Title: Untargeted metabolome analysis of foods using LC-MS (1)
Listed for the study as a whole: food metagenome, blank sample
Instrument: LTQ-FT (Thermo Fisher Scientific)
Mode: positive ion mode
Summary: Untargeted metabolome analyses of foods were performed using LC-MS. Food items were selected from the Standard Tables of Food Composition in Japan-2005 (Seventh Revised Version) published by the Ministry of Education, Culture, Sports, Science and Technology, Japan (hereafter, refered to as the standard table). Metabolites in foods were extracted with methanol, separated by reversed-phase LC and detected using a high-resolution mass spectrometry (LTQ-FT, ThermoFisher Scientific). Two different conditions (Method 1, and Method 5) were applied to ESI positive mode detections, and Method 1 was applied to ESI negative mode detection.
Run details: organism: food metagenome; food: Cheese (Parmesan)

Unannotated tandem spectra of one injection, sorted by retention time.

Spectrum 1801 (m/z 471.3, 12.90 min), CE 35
# 质荷比	相对强度
147.1	3
227.2	11
244.1	100
302.3	3
325.3	5
343.2	43
355.1	2
365.1	5
411.1	2
414.1	2
453.2	6
454.2	3

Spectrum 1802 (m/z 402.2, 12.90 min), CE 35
# 质荷比	相对强度
242.5	3
269.2	3
270.2	10
274.1	3
288.3	3
342.1	2
368.4	4
384.8	7
385.4	100

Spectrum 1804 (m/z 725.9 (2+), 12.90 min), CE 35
# 质荷比	相对强度
222.2	4
411.4	5
440.6	12
515.4	7
531.3	5
538.4	6
539.2	7
553.4	8
560.6	7
561.8	4
577.0	38
606.4	16
607.6	9
609.5	5
610.3	8
615.5	100
617.3	5
620.7	4
624.3	14
627.5	8
654.6	5
665.1	5
674.5	9
687.0	5
689.2	9
690.0	6
708.4	16
716.9	6
762.5	6
973.5	4
1026.7	6
1027.7	5
1044.7	57
1212.7	7
1229.7	49
1247.6	11

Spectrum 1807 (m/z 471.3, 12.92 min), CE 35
# 质荷比	相对强度
147.0	2
227.1	5
244.1	100
302.2	3
343.3	33
411.2	3
454.3	5

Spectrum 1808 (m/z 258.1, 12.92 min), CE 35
# 质荷比	相对强度
157.0	2
195.1	100
212.1	59

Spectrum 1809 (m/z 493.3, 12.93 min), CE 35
# 质荷比	相对强度
302.2	4
321.1	4
329.3	3
347.2	4
365.3	26
448.4	14
475.3	10
476.4	100
477.4	12

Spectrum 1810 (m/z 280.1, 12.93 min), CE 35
# 质荷比	相对强度
152.0	9
219.2	24
235.1	40
262.2	30
263.1	100

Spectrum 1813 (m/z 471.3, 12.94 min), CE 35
# 质荷比	相对强度
147.1	3
227.1	4
244.2	100
299.1	3
343.2	40
411.2	2
454.3	2

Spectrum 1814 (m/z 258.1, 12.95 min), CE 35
# 质荷比	相对强度
157.0	2
195.0	100
212.0	54

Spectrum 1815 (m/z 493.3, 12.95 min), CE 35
# 质荷比	相对强度
216.1	3
247.2	8
302.2	2
321.2	3
329.3	2
347.2	11
365.3	26
448.3	14
475.3	13
476.3	100
477.4	9

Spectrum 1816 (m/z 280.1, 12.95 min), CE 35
# 质荷比	相对强度
152.0	7
219.2	26
234.4	2
235.1	33
262.1	38
263.1	100

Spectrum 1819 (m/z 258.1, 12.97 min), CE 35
# 质荷比	相对强度
157.1	3
195.0	100
212.1	52

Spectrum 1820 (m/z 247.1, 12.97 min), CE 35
# 质荷比	相对强度
112.0	5
113.0	9
114.0	30
115.0	19
116.1	4
157.0	4
158.1	7
167.1	2
169.0	6
170.1	2
175.1	75
176.1	19
184.1	2
187.1	100
188.1	67
189.0	12
201.1	3
205.1	4
212.1	12
213.1	30
214.1	10
229.1	42
230.1	34
231.2	8

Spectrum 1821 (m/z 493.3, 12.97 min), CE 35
# 质荷比	相对强度
188.0	2
216.1	5
226.1	3
243.2	4
247.2	20
302.2	3
321.3	2
329.2	2
347.2	16
348.1	3
365.3	27
376.3	2
431.4	2
448.2	10
458.2	3
475.3	21
476.3	100
477.3	4

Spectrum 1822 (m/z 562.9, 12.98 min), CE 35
# 质荷比	相对强度
174.0	25
216.0	32
252.2	22
297.9	24
301.1	19
302.2	21
319.3	28
333.2	44
344.1	23
363.4	38
371.2	21
389.3	100
390.3	19
391.3	31
416.3	32
424.2	24
443.1	16
445.3	43
446.1	25
447.2	31
448.4	27
456.4	24
457.3	23
474.3	84
489.5	58
499.4	23
503.2	29
504.6	16
505.2	50
518.3	30
525.3	39
526.2	17
527.3	38
544.1	43
545.1	64
546.3	23

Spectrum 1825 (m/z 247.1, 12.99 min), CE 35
# 质荷比	相对强度
74.0	3
112.1	5
113.0	11
114.0	38
114.9	20
116.0	5
157.0	5
158.0	8
159.1	2
167.1	3
169.1	7
170.1	4
175.1	92
176.2	27
185.0	2
186.5	8
187.1	100
188.1	89
189.1	19
201.1	3
202.1	2
205.1	3
212.0	13
213.1	38
214.1	17
229.1	45
230.1	47
231.2	11

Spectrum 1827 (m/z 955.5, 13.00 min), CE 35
# 质荷比	相对强度
442.6	2
460.5	3
496.4	2
497.2	3
513.7	5
514.5	5
531.4	6
593.4	2
610.3	2
722.4	3
739.5	6
756.5	7
773.5	7
807.5	3
824.6	5
841.6	12
858.5	4
876.5	11
886.3	3
893.4	6
903.6	9
904.6	10
919.3	3
920.6	14
921.5	27
937.6	17
938.6	100

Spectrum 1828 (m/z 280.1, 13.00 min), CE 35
# 质荷比	相对强度
152.0	8
219.1	22
235.2	35
262.2	78
263.1	100

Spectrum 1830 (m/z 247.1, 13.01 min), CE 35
# 质荷比	相对强度
112.0	4
113.0	10
114.0	35
115.0	20
116.1	5
157.0	4
158.0	7
159.2	3
167.0	2
169.1	7
170.0	4
175.1	77
176.1	25
187.1	100
188.1	77
189.1	20
201.2	3
205.1	3
212.1	12
213.0	31
214.2	14
229.1	40
230.1	39
231.1	11

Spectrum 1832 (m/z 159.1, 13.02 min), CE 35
# 质荷比	相对强度
86.0	8
112.1	7
113.0	100
131.2	18

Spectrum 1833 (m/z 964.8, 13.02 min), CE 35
# 质荷比	相对强度
471.3	9
515.4	22
627.3	12
654.4	31
685.0	37
695.6	7
703.5	16
707.3	12
711.8	39
717.6	29
718.4	100
719.3	5
746.6	13
748.5	5
750.6	13
775.3	8
777.2	22
790.5	28
794.6	23
803.2	7
814.5	7
818.3	40
836.8	11
846.7	71
851.4	14
882.3	20
884.4	6
906.7	28
911.0	13
922.7	32
923.6	8
926.2	10
928.1	25
948.0	29
965.0	13

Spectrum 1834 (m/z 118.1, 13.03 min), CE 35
# 质荷比	相对强度
72.0	100

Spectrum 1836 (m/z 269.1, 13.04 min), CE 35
# 质荷比	相对强度
110.0	6
137.9	3
152.1	28
156.1	6
179.0	3
209.1	6
223.2	9
251.1	100

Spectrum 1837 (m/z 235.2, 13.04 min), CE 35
# 质荷比	相对强度
100.9	3
118.0	100
162.4	3
175.1	6
177.2	16
189.1	6
189.9	16
191.1	3
192.2	3
199.0	3
217.1	20

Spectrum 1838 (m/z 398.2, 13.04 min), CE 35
# 质荷比	相对强度
156.0	7
209.9	4
217.2	2
236.0	3
242.5	3
247.1	72
251.2	23
252.1	3
269.2	3
278.1	3
280.5	14
281.3	37
283.5	4
299.2	63
300.0	2
310.4	2
321.1	4
334.2	3
336.4	5
338.3	12
340.2	7
353.7	2
355.2	3
362.1	3
363.4	2
380.4	100
381.2	5

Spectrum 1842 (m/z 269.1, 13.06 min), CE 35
# 质荷比	相对强度
110.0	9
137.9	4
152.0	68
156.0	9
179.1	3
209.1	5
223.2	24
251.1	100

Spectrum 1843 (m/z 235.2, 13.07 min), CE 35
# 质荷比	相对强度
118.0	100
175.1	4
177.1	9
191.0	2
207.2	7
217.2	10
218.0	2

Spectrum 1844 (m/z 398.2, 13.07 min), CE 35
# 质荷比	相对强度
156.1	3
162.0	2
188.9	3
220.3	2
222.7	4
223.4	6
241.3	2
247.1	20
251.3	25
252.1	5
269.2	3
271.1	2
271.9	2
278.2	6
280.0	8
281.2	59
298.6	16
299.2	100
330.5	2
334.2	5
338.1	18
340.1	6
362.3	5
363.6	3
380.3	78
381.2	3

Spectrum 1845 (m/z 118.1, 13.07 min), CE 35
# 质荷比	相对强度
72.0	100

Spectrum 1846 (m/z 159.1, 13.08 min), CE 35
# 质荷比	相对强度
91.0	14
112.1	14
112.9	100
131.0	71
141.0	22

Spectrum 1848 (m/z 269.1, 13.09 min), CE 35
# 质荷比	相对强度
109.9	9
138.0	6
152.0	100
156.1	6
209.1	2
223.1	18
251.2	79

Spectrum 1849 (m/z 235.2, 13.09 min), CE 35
# 质荷比	相对强度
109.8	4
118.0	100
123.1	11
163.1	3
166.0	5
177.0	26
189.2	11
191.5	29
192.2	8
207.2	20
217.0	63
218.2	22

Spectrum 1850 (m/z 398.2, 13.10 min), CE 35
# 质荷比	相对强度
210.1	3
211.0	4
223.1	2
247.2	54
251.2	14
268.6	3
272.0	4
279.1	2
280.1	8
281.1	46
282.0	4
296.2	3
299.2	100
324.4	3
334.3	2
338.4	2
340.2	7
352.4	3
360.0	3
380.2	38

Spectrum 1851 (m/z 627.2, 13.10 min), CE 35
# 质荷比	相对强度
325.0	100
474.8	2
475.5	4
476.2	3
569.5	2

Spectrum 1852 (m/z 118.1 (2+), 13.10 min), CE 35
# 质荷比	相对强度
71.9	100

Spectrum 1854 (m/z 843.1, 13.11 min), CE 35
# 质荷比	相对强度
429.6	29
457.4	21
516.5	7
521.2	13
528.1	90
532.6	10
550.7	7
551.8	12
564.5	19
598.5	34
609.3	23
615.2	25
620.6	13
646.4	67
649.1	11
653.3	17
658.9	11
677.1	23
689.9	9
696.0	21
704.0	25
707.0	12
711.1	9
724.2	33
725.0	100
725.9	66
727.3	11
737.6	16
749.1	29
752.3	11
797.0	30
798.3	12
804.0	29
807.0	55
824.7	27
842.7	17

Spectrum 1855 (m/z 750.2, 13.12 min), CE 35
# 质荷比	相对强度
280.1	21
302.1	9
338.2	14
447.3	14
505.1	23
522.4	50
543.1	18
553.4	20
556.2	10
563.2	59
570.1	17
585.1	9
588.3	16
595.2	9
599.1	21
601.0	12
610.9	10
624.2	19
630.1	15
632.1	100
633.1	79
634.2	56
645.8	30
659.9	67
667.4	12
678.0	29
682.0	12
690.2	72
692.1	52
705.9	12
714.1	62
726.7	22
731.5	24
732.4	29
733.6	14
741.2	29

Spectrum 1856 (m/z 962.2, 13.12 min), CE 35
# 质荷比	相对强度
555.5	100
608.3	15
646.5	57
715.5	17
721.1	36
772.8	79
779.2	19
797.7	9
834.4	50
842.1	19
844.1	14
860.2	24
890.0	13
894.6	57
926.2	91

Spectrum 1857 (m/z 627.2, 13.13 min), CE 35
# 质荷比	相对强度
325.0	100
474.6	4
475.6	7
569.4	6

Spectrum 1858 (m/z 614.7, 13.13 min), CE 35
# 质荷比	相对强度
308.5	10
417.3	11
418.1	24
423.4	15
427.3	20
429.4	11
446.0	13
454.4	19
463.1	44
475.0	20
476.3	13
481.5	9
487.8	17
496.1	40
497.0	92
498.1	100
498.9	60
500.1	22
501.2	11
531.9	18
533.9	13
547.2	9
554.3	37
555.4	15
556.2	58
557.1	52
568.2	18
576.0	30
576.8	11
578.1	90
578.9	72
587.9	18
596.0	17
596.7	30
597.5	13
598.3	15
